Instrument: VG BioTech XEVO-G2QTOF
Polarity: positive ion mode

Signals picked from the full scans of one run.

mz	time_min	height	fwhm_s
154.993	3.59	2.0e2	7
484.202	3.59	1.9e2	1
627.175	3.59	1.3e2	4
130.008	3.60	2.6e2	9
330.134	3.60	2.3e2	2
353.089	3.60	1.7e2	8
183.097	3.60	1.6e2	2
110.021	3.61	3.6e2	16
549.246	3.61	1.5e2	2
205.124	3.61	1.4e2	5
183.135	3.61	1.3e2	3
191.145	3.61	3.2e2	3
177.053	3.61	2.6e2	5
345.129	3.61	2.4e2	2
871.232	3.61	2.0e2	3
89.506	3.61	1.5e2	5
112.018	3.62	1.9e2	6
665.255	3.62	1.8e2	3
666.221	3.62	1.5e2	4
143.042	3.62	1.2e2	3
158.006	3.63	3.6e2	4
147.046	3.63	2.6e2	2
188.958	3.63	1.5e2	3
620.263	3.63	1.4e2	2
186.958	3.63	3.5e2	6
155.104	3.63	2.1e2	1
207.066	3.63	2.1e2	2
393.061	3.63	1.2e2	1
191.141	3.63	3.1e2	3
154.990	3.63	2.6e2	10
571.186	3.63	2.4e2	2
167.104	3.63	2.3e2	3
409.123	3.63	2.3e2	2
199.130	3.64	1.5e2	2
240.162	3.64	1.3e2	3
181.121	3.64	2.3e2	4
803.192	3.64	1.7e2	2
322.147	3.64	1.6e2	7
873.329	3.64	1.6e2	4
450.197	3.64	1.4e2	1
435.199	3.64	1.4e2	7
725.249	3.65	2.0e2	6
648.228	3.65	1.8e2	2
199.987	3.65	1.6e2	10
186.954	3.65	2.7e2	6
373.078	3.65	2.4e2	4
666.210	3.65	2.0e2	4
535.176	3.65	2.0e2	3
443.300	3.65	1.8e2	3
563.200	3.65	1.5e2	6
202.956	3.65	1.3e2	4
128.951	3.66	3.8e2	21
534.206	3.66	2.0e2	4
240.155	3.66	1.9e2	4
143.038	3.66	1.5e2	4
624.284	3.68	3.4e2	7
181.118	3.68	1.6e2	5
889.221	3.68	1.6e2	3
356.109	3.68	1.4e2	4
606.269	3.68	1.3e2	3
183.137	3.69	3.0e2	4
627.166	3.69	2.0e2	7
371.147	3.69	1.6e2	3
225.147	3.69	3.6e2	7
563.188	3.69	2.4e2	14
434.198	3.70	3.4e2	3
624.254	3.70	1.5e2	4
434.207	3.71	4.0e2	5
169.122	3.71	1.8e2	6
388.204	3.71	1.8e2	5
128.106	3.71	1.5e2	2
455.128	3.72	3.7e2	5
537.210	3.72	3.4e2	4
149.931	3.72	2.0e2	5
370.122	3.72	1.8e2	3
161.132	3.72	1.7e2	12
130.048	3.72	1.6e2	3
165.092	3.72	1.5e2	2
565.212	3.72	1.5e2	3
130.010	3.72	1.4e2	8
549.166	3.72	3.1e2	8
519.198	3.72	2.3e2	4
147.117	3.72	1.9e2	2
375.159	3.72	1.9e2	5
183.097	3.72	1.5e2	4
242.175	3.73	3.5e2	3
432.261	3.73	3.2e2	2
171.018	3.73	2.1e2	3
157.049	3.73	2.1e2	8
709.191	3.73	1.9e2	3
151.114	3.73	1.5e2	3
520.197	3.73	1.4e2	2
154.987	3.74	1.6e2	4
392.087	3.74	1.6e2	5
534.676	3.74	1.9e2	8
149.097	3.74	1.7e2	3
191.138	3.74	1.6e2	7
613.179	3.74	1.2e2	3
354.090	3.74	1.2e2	3
549.254	3.75	2.0e2	5
129.089	3.75	1.5e2	5
147.928	3.75	1.4e2	6
422.104	3.75	1.2e2	2
295.093	3.76	3.1e2	2
175.060	3.76	2.4e2	4
233.116	3.76	2.0e2	4
933.278	3.76	2.0e2	5
169.118	3.76	1.7e2	4
535.168	3.76	1.5e2	5
227.126	3.76	1.5e2	8
630.199	3.76	1.3e2	10
365.134	3.77	4.2e2	5
449.105	3.77	3.0e2	5
191.144	3.77	2.5e2	5
932.265	3.77	1.9e2	7
183.101	3.77	1.5e2	17
163.111	3.77	1.4e2	6
107.085	3.78	2.4e2	6
417.151	3.78	1.9e2	5
177.128	3.78	1.5e2	7
190.130	3.78	1.4e2	14
189.124	3.79	2.2e2	5
177.058	3.79	1.6e2	7
582.327	3.82	3.6e2	5
387.137	3.82	1.8e2	7
133.103	3.82	1.4e2	5
188.959	3.82	1.3e2	7
533.260	3.83	4.4e2	3
130.007	3.83	2.2e2	7
623.230	3.83	1.6e2	4
181.123	3.83	1.6e2	11
153.123	3.83	1.5e2	7
102.013	3.83	1.3e2	11
620.258	3.85	3.2e2	4
645.190	3.85	2.0e2	3
154.158	3.85	1.9e2	3
369.118	3.85	1.7e2	8
135.116	3.86	3.1e2	14
153.088	3.86	1.6e2	3
149.928	3.86	1.4e2	8
518.145	3.87	2.3e2	7
143.038	3.87	1.6e2	10
325.070	3.88	4.0e2	11
369.192	3.88	3.8e2	5
432.258	3.88	3.0e2	4
533.201	3.88	2.6e2	2
139.112	3.88	2.1e2	8
121.102	3.88	1.3e2	12
169.977	3.89	3.2e2	6
123.080	3.89	3.0e2	7
181.120	3.89	1.6e2	6
443.216	3.89	1.5e2	4
153.129	3.89	1.4e2	11
186.959	3.90	2.5e2	10
141.958	3.90	1.9e2	10
319.129	3.90	1.7e2	4
205.124	3.90	1.5e2	14
135.078	3.90	1.3e2	8
624.280	3.91	4.2e2	3
208.137	3.91	3.3e2	7
322.151	3.91	1.7e2	8
429.181	3.91	1.6e2	7
141.090	3.91	1.5e2	10
304.060	3.91	1.3e2	6
182.080	3.93	2.6e2	6
483.202	3.93	1.7e2	7
533.117	3.93	1.3e2	8
688.278	3.93	1.2e2	5
363.147	3.97	4.3e2	5
186.955	3.97	2.7e2	23
370.243	3.97	2.4e2	5
371.216	3.97	1.8e2	8
149.133	3.97	1.5e2	4
207.063	3.97	1.4e2	5
709.201	3.97	1.3e2	6
192.150	3.97	2.6e2	6
251.165	3.97	2.0e2	3
217.122	3.97	1.8e2	5
477.203	3.97	1.6e2	3
612.155	3.97	1.5e2	2
389.223	3.97	1.4e2	7
538.223	3.97	1.3e2	6
179.103	3.97	1.3e2	12
211.132	3.98	2.3e2	2
169.086	3.98	2.0e2	3
711.296	3.98	1.6e2	3
155.105	3.98	1.6e2	3
330.138	3.98	1.6e2	3
223.130	3.98	1.3e2	3
468.249	3.99	3.2e2	3
181.123	3.99	2.4e2	6
229.144	3.99	2.1e2	2
252.085	3.99	2.0e2	3
225.110	3.99	1.8e2	3
511.107	3.99	1.8e2	4
113.964	3.99	1.7e2	7
129.017	3.99	1.2e2	4
199.986	3.99	1.2e2	4
224.162	4.00	3.6e2	2
163.112	4.00	1.8e2	5
167.104	4.00	1.7e2	4
206.082	4.00	4.1e2	3
445.147	4.00	2.2e2	3
149.931	4.00	1.4e2	3
287.054	4.00	1.4e2	2
506.199	4.01	2.7e2	3
544.167	4.01	2.4e2	4
355.112	4.01	2.2e2	2
449.100	4.01	2.1e2	9
227.123	4.01	2.1e2	3
182.082	4.01	1.7e2	2
838.293	4.01	1.5e2	4
151.112	4.01	1.4e2	3
653.251	4.02	2.5e2	3
857.336	4.02	2.4e2	1
253.138	4.02	2.2e2	2
419.149	4.02	1.8e2	1
154.990	4.02	1.8e2	11
89.507	4.02	1.3e2	9
427.193	4.02	1.3e2	3
182.983	4.02	2.6e2	23
837.322	4.02	2.5e2	2
858.353	4.02	1.7e2	2
534.270	4.02	1.4e2	2
599.201	4.02	1.3e2	2
627.179	4.02	1.2e2	1
157.123	4.02	1.2e2	2
433.126	4.03	1.9e2	1
345.164	4.03	1.7e2	3
183.098	4.03	1.4e2	3
839.340	4.03	1.3e2	2
330.128	4.03	1.2e2	3
446.182	4.03	4.5e2	2
284.123	4.03	4.1e2	2
611.170	4.03	2.0e2	3
688.257	4.03	1.9e2	1
287.061	4.03	1.5e2	2
153.091	4.03	1.2e2	6
839.307	4.04	1.8e2	4
916.239	4.04	1.5e2	1
224.166	4.04	3.0e2	6
221.154	4.04	2.8e2	11
171.992	4.04	2.6e2	2
652.232	4.04	2.2e2	3
173.131	4.04	2.1e2	7
417.148	4.04	1.5e2	5
220.103	4.04	1.4e2	2
857.306	4.04	1.4e2	1
355.100	4.04	3.0e2	5
652.256	4.04	2.8e2	4
129.126	4.04	2.8e2	2
837.292	4.04	1.8e2	5
102.014	4.04	1.4e2	7
427.177	4.04	1.3e2	2
516.188	4.05	2.8e2	5
147.930	4.06	1.3e2	7
227.162	4.06	3.1e2	5
517.201	4.06	1.4e2	4
371.204	4.11	4.2e2	8
211.171	4.11	4.1e2	4
289.067	4.11	2.6e2	6
137.098	4.11	1.8e2	5
533.263	4.12	3.0e2	6
133.101	4.12	2.9e2	7
373.220	4.12	1.7e2	3
110.020	4.13	3.4e2	24
481.099	4.13	1.5e2	5
253.144	4.13	1.3e2	8
223.134	4.13	1.2e2	4
171.138	4.14	1.8e2	4
839.331	4.15	1.5e2	8
193.158	4.16	3.7e2	3
163.036	4.16	3.1e2	4
237.149	4.16	1.7e2	4
411.150	4.16	1.4e2	3
625.158	4.17	3.4e2	3
476.193	4.17	3.3e2	7
141.959	4.17	1.8e2	8
463.212	4.17	1.5e2	3
643.183	4.18	4.1e2	2
666.219	4.18	2.5e2	2
181.126	4.18	1.6e2	3
127.038	4.18	1.4e2	2
141.093	4.18	1.3e2	7
401.158	4.18	2.1e2	2
183.138	4.18	1.9e2	2
213.150	4.18	1.5e2	13
235.172	4.18	1.4e2	4
269.175	4.18	1.3e2	3
123.081	4.18	1.3e2	9
442.224	4.19	1.5e2	2
411.141	4.19	1.2e2	3
158.005	4.20	3.1e2	4
822.293	4.20	2.9e2	2
355.106	4.20	1.7e2	2
154.992	4.20	1.6e2	15
541.354	4.20	1.5e2	3
613.191	4.20	3.7e2	5
506.208	4.20	3.7e2	4
130.008	4.20	2.1e2	5
205.125	4.20	1.7e2	5
549.184	4.20	1.7e2	1
484.195	4.20	1.5e2	2
191.138	4.20	1.4e2	3
714.295	4.21	3.7e2	3
233.115	4.21	3.5e2	6
413.179	4.21	2.2e2	5
565.217	4.21	2.1e2	4
507.199	4.21	1.8e2	4
596.182	4.21	1.7e2	4
451.103	4.22	2.7e2	4
839.325	4.22	2.6e2	4
823.312	4.22	1.6e2	6
576.266	4.22	1.3e2	5
139.111	4.22	1.2e2	13
839.343	4.22	1.2e2	5
414.230	4.25	4.0e2	3
355.098	4.25	1.8e2	6
184.987	4.25	1.7e2	4
469.142	4.25	1.5e2	6
141.092	4.25	2.8e2	6
301.031	4.25	2.1e2	4
186.954	4.26	2.6e2	7
223.133	4.26	1.9e2	6
181.121	4.26	1.8e2	13
209.118	4.26	1.4e2	2
409.159	4.26	2.2e2	3
154.987	4.26	1.6e2	7
207.133	4.27	3.5e2	6
207.063	4.27	2.4e2	3
197.116	4.27	2.2e2	4
852.293	4.27	1.7e2	11
189.128	4.27	1.3e2	9
197.120	4.28	2.7e2	5
109.101	4.28	2.3e2	6
169.123	4.28	1.2e2	5
511.199	4.30	4.2e2	4
501.207	4.30	2.9e2	8
580.189	4.31	3.6e2	3
255.160	4.31	2.9e2	4
656.171	4.32	3.6e2	3
237.149	4.32	2.5e2	5
512.192	4.32	2.0e2	7
177.053	4.32	1.7e2	6
666.242	4.32	1.4e2	5
636.240	4.33	3.0e2	7
171.992	4.33	1.8e2	21
355.112	4.33	1.4e2	11
413.186	4.33	1.3e2	8
207.138	4.34	3.6e2	5
484.218	4.34	2.1e2	6
372.217	4.34	1.8e2	9
405.134	4.35	4.0e2	6
149.930	4.35	1.4e2	7
411.158	4.35	1.3e2	6
110.020	4.39	4.0e2	15
563.203	4.39	3.0e2	5
173.131	4.39	2.9e2	7
135.079	4.39	2.2e2	6
149.133	4.40	3.2e2	8
563.193	4.40	3.2e2	6
582.219	4.40	2.9e2	6
424.127	4.40	2.5e2	7
678.261	4.40	1.3e2	6
788.191	4.41	2.2e2	3
393.192	4.41	1.4e2	8
251.132	4.42	3.1e2	12
787.218	4.42	3.0e2	4
450.101	4.42	2.4e2	4
197.117	4.42	1.9e2	6
410.163	4.43	2.8e2	3
235.134	4.43	2.0e2	16
143.040	4.43	1.9e2	19
139.987	4.43	1.2e2	6
233.118	4.44	3.0e2	6
399.259	4.44	1.6e2	5
609.182	4.45	4.0e2	7
398.157	4.45	2.4e2	5
213.184	4.45	1.7e2	5
95.086	4.45	1.2e2	9
499.194	4.46	3.3e2	2
593.175	4.46	2.2e2	6
689.242	4.47	2.4e2	4
188.958	4.47	1.7e2	17
167.106	4.47	1.4e2	3
355.107	4.47	1.3e2	6
605.268	4.48	2.8e2	6
837.283	4.48	2.4e2	11
153.124	4.48	1.3e2	12
606.277	4.49	2.0e2	7
202.951	4.49	1.9e2	10
821.289	4.49	1.8e2	6
678.232	4.49	1.6e2	6
606.267	4.52	2.9e2	5
425.125	4.52	2.6e2	7
424.121	4.52	1.4e2	11
588.258	4.52	1.2e2	7
184.984	4.54	2.0e2	11
690.240	4.54	2.0e2	12
175.150	4.54	2.0e2	7
